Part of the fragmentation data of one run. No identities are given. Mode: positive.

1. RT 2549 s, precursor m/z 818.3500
175.1329 22
193.9662 29
211.9766 36
233.1744 12
242.0023 16
285.9915 11
301.1408 31
306.0908 13
315.1202 16
317.1359 15
323.0933 15
324.1004 15
338.1328 11
427.2455 63
428.2493 21
429.2607 100
430.2643 20
816.0617 9

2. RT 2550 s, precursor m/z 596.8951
87.0446 3
105.0339 9
149.0234 100
150.0268 10
167.0340 5
211.9764 3
307.0984 4
319.0115 3
329.0499 5
339.1972 12
340.1998 3
342.9900 4
357.2083 45
358.2109 11
375.2185 15
376.2226 3
441.1740 3
505.2229 5

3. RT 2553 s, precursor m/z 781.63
167.0337 8
281.1721 3
301.1406 11
393.2971 100
413.2659 48

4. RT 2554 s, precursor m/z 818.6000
175.1328 28
193.9658 21
211.9763 28
233.1745 12
242.0022 14
285.9909 10
301.1405 31
306.0903 10
315.1204 10
317.1360 14
323.0936 11
324.1000 12
413.2667 9
427.2449 56
428.2482 16
429.2607 100
430.2640 19
493.2748 8

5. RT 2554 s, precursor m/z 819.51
175.1330 33
193.9661 15
211.9764 18
233.1746 17
242.0014 9
301.1408 31
315.1205 12
317.1363 14
323.0946 8
324.0996 9
413.2651 8
427.2455 47
428.2495 18
429.2609 100
430.2640 28
563.3754 8
737.5045 10
795.5369 8

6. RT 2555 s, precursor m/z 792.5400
149.0234 100
150.0267 9
167.0339 7
263.0574 5
291.0883 4
319.0108 10
326.9797 4
339.1971 18
340.2009 4
342.9909 4
344.9901 9
357.2083 59
358.2115 14
375.2189 17
376.2215 4
457.1144 4
505.2242 14
506.2278 5

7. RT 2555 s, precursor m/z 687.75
223.0636 20
225.0426 21
233.1747 12
245.2263 28
263.2367 30
285.0096 36
286.0095 14
298.3098 100
299.0614 22
299.2567 19
299.3122 17
355.0697 29
356.0703 18
357.0677 15
359.0281 54
360.0287 30
361.0259 26
685.4862 57

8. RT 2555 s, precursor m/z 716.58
149.0234 64
150.0267 5
151.1482 2
167.0340 7
175.1330 3
227.2005 5
249.2575 3
267.2681 12
273.2573 3
285.2786 12
286.2819 2
291.2678 4
341.3048 100
342.3081 19
416.1472 4

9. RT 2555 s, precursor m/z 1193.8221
149.0233 32
150.0266 10
151.0285 2
167.0340 4
171.0051 10
189.0157 14
301.1406 45
302.1440 7
413.2658 100
414.2690 25
415.2723 2

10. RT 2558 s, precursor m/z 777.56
167.0340 100
168.0373 6
241.1797 19
259.1905 16
279.1581 3
339.1967 6
344.9911 2
357.2088 19
358.2101 7
375.2187 6
413.2641 2
493.2711 2
505.2230 8
617.3430 2

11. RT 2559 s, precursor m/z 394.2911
57.0708 11
58.0742 2
71.0863 14
72.0897 4
149.0235 100
150.0268 52
151.0283 7

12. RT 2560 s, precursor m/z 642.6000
149.0235 3
193.9662 7
211.9767 10
242.0023 3
284.2946 100
285.2979 21
306.0905 2
323.0933 3
324.1006 2
338.1320 2
520.3008 5
521.3038 3

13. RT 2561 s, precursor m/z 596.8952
105.0340 9
117.0913 3
149.0234 100
150.0269 12
167.0341 6
211.9758 4
284.2947 9
285.2985 10
307.0983 4
329.0506 4
339.1974 11
342.9903 4
357.2083 51
358.2118 10
375.2189 16
376.2222 3
441.1742 3
505.2248 6

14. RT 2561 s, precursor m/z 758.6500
167.0338 23
175.1329 28
184.0737 18
222.9906 15
227.2003 37
241.0015 18
241.1796 30
259.1902 21
329.1768 25
335.1160 50
341.3049 26
347.1871 13
353.1268 100
356.2112 29
357.2089 30
371.0074 18
483.1321 25
595.2545 19

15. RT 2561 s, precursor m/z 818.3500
175.1329 26
193.9659 28
211.9765 45
233.1755 11
242.0022 17
285.9927 12
301.1412 28
306.0891 14
315.1206 14
317.1363 12
323.0934 17
324.1005 19
338.1320 11
427.2450 62
428.2493 23
429.2611 100
430.2648 20
493.2744 10

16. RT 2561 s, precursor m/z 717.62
149.0234 100
150.0266 10
167.0339 12
227.2003 2
267.2680 4
273.2575 3
285.2784 4
291.2681 3
341.3047 35
342.3082 9

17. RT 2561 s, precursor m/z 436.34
149.0233 100
150.0267 11
167.0339 8
227.2005 3

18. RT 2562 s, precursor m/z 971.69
149.0233 100
150.0265 9
167.0339 7
227.2004 10
319.0108 10
339.1974 25
340.2007 6
341.9928 4
342.9903 5
344.9901 8
357.2083 72
358.2112 17
375.2190 10
437.1052 4
457.1151 5
505.2244 27
506.2277 9
617.3500 6

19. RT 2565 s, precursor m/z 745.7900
227.2005 61
229.0084 54
233.1745 100
285.0102 30
299.0611 37
335.1162 50
341.3053 43
348.2860 34
353.1264 93
353.3039 41
354.3383 83
355.0698 39
359.0259 47
363.2207 32
399.1991 31
413.2676 57
483.1311 34
595.2565 36

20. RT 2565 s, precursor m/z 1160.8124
81.0705 4
95.0861 4
105.0339 4
149.0234 24
211.9763 6
301.1414 4
337.1801 6
339.1973 22
340.2007 4
341.3047 7
355.1931 4
357.2084 100
358.2116 22
375.2191 36
376.2227 7
413.2660 9
447.1505 4
505.2246 7

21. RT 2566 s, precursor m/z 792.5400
149.0234 100
150.0267 9
167.0339 6
263.0577 5
291.0891 3
319.0111 9
326.9790 3
337.1788 3
339.1976 17
340.2008 4
342.9902 3
344.9901 8
357.2084 58
358.2115 14
375.2191 17
376.2219 4
505.2244 14
506.2275 5

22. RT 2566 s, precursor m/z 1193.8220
149.0234 39
150.0268 12
151.0281 3
167.0339 4
171.0053 10
189.0159 14
301.1409 48
302.1441 8
413.2661 100
414.2694 25
415.2728 2

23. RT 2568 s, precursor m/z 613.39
105.0339 100
149.0234 41
193.9774 21
211.9879 16
263.0578 17
306.1023 33
307.1002 26
316.0136 35
317.0110 19
319.0108 33
323.9823 20
324.1126 24
324.9800 20
334.0232 16
341.9927 68
342.9918 39
344.9901 21
350.0923 22

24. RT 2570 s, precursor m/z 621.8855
105.0339 10
165.9712 15
193.9661 62
211.9766 100
212.9801 12
226.0076 17
242.0023 38
244.0183 16
262.1010 10
269.9971 16
278.0959 9
285.9918 16
288.0797 14
305.0825 9
306.0906 17
323.0937 29
324.1003 18
338.1324 24

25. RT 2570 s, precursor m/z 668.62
139.1116 7
149.0234 100
149.1325 23
157.1226 7
163.1480 15
175.1329 22
177.1640 9
233.1744 8
275.2732 45
276.2767 9
285.0099 10
293.2835 34
294.2868 8
310.3103 53
311.3142 12
341.3052 12
359.0280 23
360.0288 11

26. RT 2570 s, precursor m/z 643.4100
149.0234 9
165.9714 7
193.9662 29
211.9767 49
212.9806 6
226.0078 5
242.0024 13
244.0183 6
269.9969 9
284.2946 100
285.2981 22
285.9916 7
288.0801 9
306.0907 10
323.0937 13
324.1007 12
338.1322 7
641.4591 17

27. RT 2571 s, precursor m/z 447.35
149.0234 64
149.0438 3
150.0267 4
165.0178 3
167.0340 5
167.0553 6
193.9659 4
207.0652 19
211.9759 8
225.0429 4
359.0282 10
360.0304 5
361.0263 3
416.1483 7
417.1550 100
418.1582 45
419.1537 24
420.1542 6

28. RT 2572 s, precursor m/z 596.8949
105.0339 7
149.0234 100
150.0267 9
167.0339 6
211.9764 4
307.0997 3
311.0404 4
329.0499 6
339.1976 12
340.2007 3
342.9903 4
355.0291 3
357.2085 48
358.2114 11
375.2191 15
376.2226 3
441.1754 3
505.2231 4

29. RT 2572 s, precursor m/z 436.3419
57.0707 11
71.0863 15
79.0218 3
149.0234 100
150.0269 11
167.0338 4
227.2010 3

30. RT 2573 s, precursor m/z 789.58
229.0086 6
337.2073 5
338.1888 3
339.1973 27
342.9894 3
355.2141 22
356.2167 3
357.2082 100
373.2237 5
375.2188 23
437.1044 4
461.2341 6
487.2138 3
503.2294 12
505.2244 64
615.3548 4
617.3499 21
729.4751 10

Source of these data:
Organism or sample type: Entotheonella (enriched from Theonella swinhoei)
MS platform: Q Exactive
Study: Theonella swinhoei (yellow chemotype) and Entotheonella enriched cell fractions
